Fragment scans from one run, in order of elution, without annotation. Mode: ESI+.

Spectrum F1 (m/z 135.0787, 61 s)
strong (>30%): 93.045 94.052 135.079
medium (5-30%): 84.032
weak (<5%): 52.018 53.026 54.034 67.042 68.037 69.021 81.045 82.052 83.024 91.069 95.060 107.060 108.056 108.068 111.055 112.063 120.056

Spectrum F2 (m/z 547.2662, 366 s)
strong (>30%): 174.990 407.173 463.199
medium (5-30%): 131.001 156.091 203.021 311.365 329.097 504.224 506.243 522.233 524.254
weak (<5%): 52.960 58.017 71.897

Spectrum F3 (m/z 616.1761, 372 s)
strong (>30%): 616.176
medium (5-30%): 495.795 497.140 498.149 557.163
weak (<5%): 121.933 215.920 247.844 280.922 316.854 342.389

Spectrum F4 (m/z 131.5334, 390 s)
strong (>30%): 86.096
medium (5-30%): 88.004 97.009
weak (<5%): 69.070 106.015 115.964 116.972

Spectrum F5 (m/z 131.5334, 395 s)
strong (>30%): 86.096
medium (5-30%): 88.004 97.009
weak (<5%): 69.070 115.964 116.972

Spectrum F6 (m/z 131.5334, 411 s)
strong (>30%): 86.096
medium (5-30%): 88.004 97.009
weak (<5%): 69.070 106.015 115.964 116.972

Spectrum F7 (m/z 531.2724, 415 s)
strong (>30%): 174.990 373.166 429.191 431.209 467.231
medium (5-30%): 169.015 203.022 219.068 245.046 263.093 324.101 337.146 375.184 391.176 393.179 411.182 413.197 447.203 449.219 485.243 488.230

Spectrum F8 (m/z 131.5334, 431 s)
strong (>30%): 86.096
medium (5-30%): 88.004 97.009
weak (<5%): 69.070 106.015 115.964 116.972

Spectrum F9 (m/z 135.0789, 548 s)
strong (>30%): 93.045 94.052 135.079
medium (5-30%): 84.032
weak (<5%): 68.037 110.001

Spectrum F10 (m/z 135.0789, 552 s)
strong (>30%): 93.045 94.052 135.079
medium (5-30%): 68.037 84.032
weak (<5%): 67.042 83.024 95.060

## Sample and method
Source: Mus musculus
MS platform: Q Exactive
Preparation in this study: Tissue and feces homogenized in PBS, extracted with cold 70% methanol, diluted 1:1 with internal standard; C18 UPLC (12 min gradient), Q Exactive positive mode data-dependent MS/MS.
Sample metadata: material: liver; extract: 70% methanol; genotype: Baat knockout
Title: BAAT knockout mouse metabolome
